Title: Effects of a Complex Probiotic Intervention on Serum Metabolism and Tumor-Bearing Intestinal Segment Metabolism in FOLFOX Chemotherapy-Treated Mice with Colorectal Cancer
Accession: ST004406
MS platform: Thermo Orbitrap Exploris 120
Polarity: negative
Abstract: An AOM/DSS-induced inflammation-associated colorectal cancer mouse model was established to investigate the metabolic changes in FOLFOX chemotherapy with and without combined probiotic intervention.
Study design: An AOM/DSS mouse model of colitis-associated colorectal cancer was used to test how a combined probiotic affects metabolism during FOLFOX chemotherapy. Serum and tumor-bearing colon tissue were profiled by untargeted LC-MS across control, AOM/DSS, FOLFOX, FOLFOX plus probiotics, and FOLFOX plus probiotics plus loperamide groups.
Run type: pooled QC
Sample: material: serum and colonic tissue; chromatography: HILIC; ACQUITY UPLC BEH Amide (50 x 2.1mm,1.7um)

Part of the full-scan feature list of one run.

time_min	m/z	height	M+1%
0.26	358.991	2.8e6	-
0.26	498.098	2.7e6	-
0.26	432.031	2.7e6	-
0.26	433.010	2.6e6	-
0.26	387.096	2.3e6	-
0.26	301.004	2.2e6	-
0.27	653.298	3.3e7	35
0.27	447.062	1.3e7	45
0.27	217.016	1.2e7	-
0.27	413.197	1.1e7	-
0.27	1043.238	6.1e6	78
0.27	1042.237	5.3e6	-
0.27	521.080	4.8e6	-
0.27	233.011	4.6e6	-
0.27	522.081	2.8e6	-
0.27	1118.253	2.7e6	-
0.27	1117.257	2.2e6	-
0.28	158.060	2.9e7	-
0.28	218.996	3.1e6	-
0.30	195.138	2.4e7	-
0.30	427.177	5.7e6	-
0.30	227.996	2.9e6	-
0.31	279.232	2.5e9	19
0.31	281.247	2.3e9	19
0.31	327.231	1.1e9	24
0.31	303.231	8.2e8	-
0.31	283.263	3.4e8	20
0.31	329.247	1.3e8	-
0.31	561.486	1.3e8	-
0.31	305.247	9.6e7	-
0.31	563.502	9.0e7	-
0.31	309.278	8.0e7	-
0.31	559.470	6.3e7	49
0.31	535.471	5.7e7	36
0.31	331.262	5.5e7	-
0.31	307.262	4.3e7	-
0.31	137.024	3.9e7	-
0.31	297.242	2.5e7	-
0.31	355.262	1.9e7	-
0.31	357.278	1.1e7	23
0.31	295.262	1.0e7	-
0.31	311.294	9.7e6	-
0.31	533.455	8.6e6	-
0.31	237.148	5.9e6	-
0.31	337.309	5.1e6	-
0.31	297.279	4.9e6	-
0.31	774.539	3.8e6	-
0.31	359.293	3.0e6	-
0.31	199.169	2.8e6	-
0.31	333.278	2.7e6	-
0.31	339.325	2.6e6	-
0.32	816.572	3.0e7	51
0.32	1037.791	3.7e6	-
0.33	819.547	1.2e7	53
0.33	843.547	5.3e6	44
0.33	867.546	4.7e6	-
0.34	847.576	9.4e6	38
0.34	146.965	4.5e6	-
0.34	363.250	2.5e6	-
0.35	249.006	1.2e7	-
0.35	429.284	3.2e6	-
0.36	254.980	7.5e7	6
0.36	377.235	1.1e7	23
0.36	375.219	7.7e6	24
0.36	627.460	2.9e6	-
0.36	605.452	2.9e6	-
0.36	335.078	2.6e6	-
0.36	175.024	2.4e6	-
0.36	204.980	2.3e6	-
0.37	564.505	1.6e7	-
0.37	429.193	1.1e7	-
0.37	583.469	1.1e7	50
0.37	585.485	9.9e6	45
0.37	587.500	4.9e6	42
0.37	673.444	4.7e6	-
0.37	611.501	3.4e6	-
0.37	279.205	3.1e6	-
0.37	653.451	2.5e6	-
0.38	327.231	5.9e8	24
0.38	559.470	4.8e7	42
0.38	427.177	3.9e7	23
0.38	537.486	2.9e7	-
0.38	263.022	2.8e7	11
0.38	344.152	2.2e7	-
0.38	269.247	2.1e7	-
0.38	655.470	1.8e7	57
0.38	607.470	1.4e7	41
0.38	631.469	1.3e7	58
0.38	609.485	7.6e6	42
0.38	283.242	6.7e6	-
0.38	539.502	6.1e6	36
0.38	677.451	5.8e6	-
0.38	581.453	4.2e6	42
0.38	629.451	3.6e6	49
0.38	325.216	3.4e6	-
0.38	182.045	2.9e6	-
0.38	415.214	2.8e6	-
0.38	279.263	2.6e6	-
0.38	119.975	2.2e6	-
0.40	255.232	1.4e9	18
0.40	253.216	1.8e8	-
0.40	227.200	9.2e7	16
0.40	535.470	4.1e7	33
0.40	511.471	2.4e7	40
0.40	241.216	1.9e7	17
0.40	225.185	1.7e7	15
0.40	251.200	1.2e7	-
0.40	171.055	9.8e6	-
0.40	249.184	8.9e6	-
0.40	533.455	8.5e6	40
0.40	557.454	8.4e6	39
0.40	351.219	6.3e6	-
0.40	509.455	5.9e6	-
0.40	167.060	3.4e6	-
0.40	275.200	3.4e6	-
0.40	173.071	2.6e6	-
0.40	239.200	2.5e6	-
0.40	265.216	2.1e6	-
0.41	317.210	7.0e7	23
0.41	345.242	3.0e7	-
0.41	199.169	2.8e7	-
0.41	347.257	2.7e7	-
0.41	223.169	1.5e7	-
0.41	197.154	8.3e6	-
0.41	151.039	7.4e6	-
0.41	403.268	4.0e6	-
0.41	213.185	3.2e6	-
0.42	319.226	1.3e9	22
0.42	343.226	1.2e8	24
0.42	321.242	2.3e7	-
0.42	271.226	1.6e7	18
0.42	883.529	1.4e7	52
0.42	248.078	5.2e6	-
0.42	205.034	3.7e6	-
0.42	183.138	3.3e6	-
0.42	331.190	3.0e6	-
0.42	129.019	2.6e6	-
0.42	235.132	2.3e6	-
0.43	295.226	5.8e7	18
0.43	297.242	5.8e7	19
0.43	293.174	3.4e7	-
0.43	157.122	3.0e7	8
0.43	212.001	2.4e7	-
0.43	299.257	1.7e7	16
0.43	209.117	1.5e7	-
0.43	293.210	8.7e6	18
0.43	221.153	5.1e6	-
0.43	359.221	4.7e6	-
0.43	169.122	4.1e6	-
0.43	195.138	3.6e6	-
0.44	241.180	3.4e7	14
0.44	130.058	2.7e7	-
0.44	335.221	2.4e7	20
0.44	185.117	9.9e6	-
0.44	279.195	9.0e6	-
0.44	269.211	8.1e6	17
0.44	267.195	7.3e6	15
0.44	333.205	3.7e6	18
0.44	887.527	3.5e6	-
0.44	129.050	3.1e6	-
0.44	129.061	3.0e6	-
0.45	431.209	3.9e7	23
0.45	239.164	2.3e7	18
0.45	447.132	1.1e7	19
0.45	158.201	8.7e6	-
0.45	758.575	8.6e6	53
0.45	143.107	4.1e6	-
0.45	229.056	4.1e6	-
0.45	187.133	3.9e6	-
0.45	94.980	3.1e6	-
0.45	196.027	2.9e6	-
0.45	839.527	2.5e6	-
0.45	337.236	2.3e6	25
0.46	251.127	3.3e6	-
0.46	243.195	2.9e6	-
0.46	443.172	2.5e6	-
0.47	80.916	1.1e8	-
0.47	78.918	9.8e7	-
0.47	297.133	1.1e7	16
0.47	213.148	4.4e6	13
0.47	357.154	2.6e6	16
0.47	379.056	2.4e6	-
0.47	377.059	2.4e6	-
0.48	202.050	3.1e7	12
0.48	313.237	5.6e6	20
0.48	182.824	2.9e6	-
0.49	115.039	8.1e7	6
0.51	78.918	8.1e7	-
0.51	207.101	4.5e6	12
0.51	253.143	4.5e6	15
0.51	423.237	4.0e6	27
0.52	359.185	4.4e6	24
0.52	761.578	2.7e6	44
0.53	183.065	3.8e6	11
0.53	141.016	3.5e6	5
0.53	315.252	2.9e6	20
0.55	876.610	3.5e6	56
0.55	151.050	2.6e6	-
0.55	912.571	2.5e6	-
0.55	187.133	2.2e6	-
